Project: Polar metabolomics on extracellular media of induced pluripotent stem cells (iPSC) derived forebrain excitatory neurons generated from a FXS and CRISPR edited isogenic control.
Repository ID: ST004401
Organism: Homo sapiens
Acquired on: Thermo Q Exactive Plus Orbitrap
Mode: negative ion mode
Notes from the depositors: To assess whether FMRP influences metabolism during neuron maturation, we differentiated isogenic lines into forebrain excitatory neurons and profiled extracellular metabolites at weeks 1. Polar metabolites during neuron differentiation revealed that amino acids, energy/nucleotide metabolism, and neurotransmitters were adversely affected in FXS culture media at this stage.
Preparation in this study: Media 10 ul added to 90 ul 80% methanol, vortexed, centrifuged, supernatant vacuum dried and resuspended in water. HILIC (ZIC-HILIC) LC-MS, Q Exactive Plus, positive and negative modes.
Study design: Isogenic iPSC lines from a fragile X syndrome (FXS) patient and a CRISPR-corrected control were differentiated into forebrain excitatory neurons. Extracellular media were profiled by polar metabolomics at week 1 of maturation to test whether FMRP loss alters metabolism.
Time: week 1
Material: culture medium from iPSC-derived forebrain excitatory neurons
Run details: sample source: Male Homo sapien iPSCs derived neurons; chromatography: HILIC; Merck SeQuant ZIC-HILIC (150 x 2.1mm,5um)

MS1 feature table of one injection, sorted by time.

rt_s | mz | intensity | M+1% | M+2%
354 | 151.050 | 1.7e5 | - | -
354 | 151.061 | 1.7e5 | - | -
354 | 94.029 | 1.5e5 | - | -
354 | 176.082 | 1.5e5 | - | -
354 | 130.100 | 1.5e5 | - | -
354 | 224.094 | 1.5e5 | - | -
354 | 255.100 | 1.5e5 | - | -
354 | 135.019 | 1.4e5 | - | -
354 | 148.062 | 1.4e5 | - | -
354 | 98.035 | 1.3e5 | - | -
354 | 242.104 | 1.2e5 | - | -
354 | 232.084 | 1.2e5 | - | -
354 | 229.084 | 1.2e5 | - | -
354 | 108.032 | 1.1e5 | - | -
354 | 119.035 | 1.0e5 | - | -
354 | 212.057 | 1.0e5 | - | -
354 | 251.105 | 9.9e4 | - | -
354 | 164.065 | 9.4e4 | - | -
354 | 269.116 | 9.3e4 | - | -
354 | 244.083 | 8.4e4 | - | -
354 | 267.100 | 8.4e4 | - | -
354 | 226.110 | 8.4e4 | - | -
354 | 264.100 | 7.8e4 | - | -
354 | 257.115 | 7.8e4 | - | -
354 | 249.089 | 7.8e4 | - | -
354 | 266.116 | 7.5e4 | - | -
354 | 236.978 | 7.4e4 | - | -
354 | 174.030 | 7.0e4 | - | -
354 | 227.068 | 6.4e4 | - | -
354 | 278.116 | 6.3e4 | - | -
354 | 256.084 | 6.0e4 | - | -
354 | 268.095 | 5.8e4 | - | -
354 | 281.116 | 5.7e4 | - | -
354 | 244.120 | 5.7e4 | - | -
354 | 227.093 | 5.3e4 | - | -
354 | 254.105 | 5.1e4 | - | -
354 | 273.111 | 5.1e4 | - | -
354 | 253.121 | 5.0e4 | - | -
354 | 305.127 | 4.3e4 | - | -
354 | 270.111 | 4.1e4 | - | -
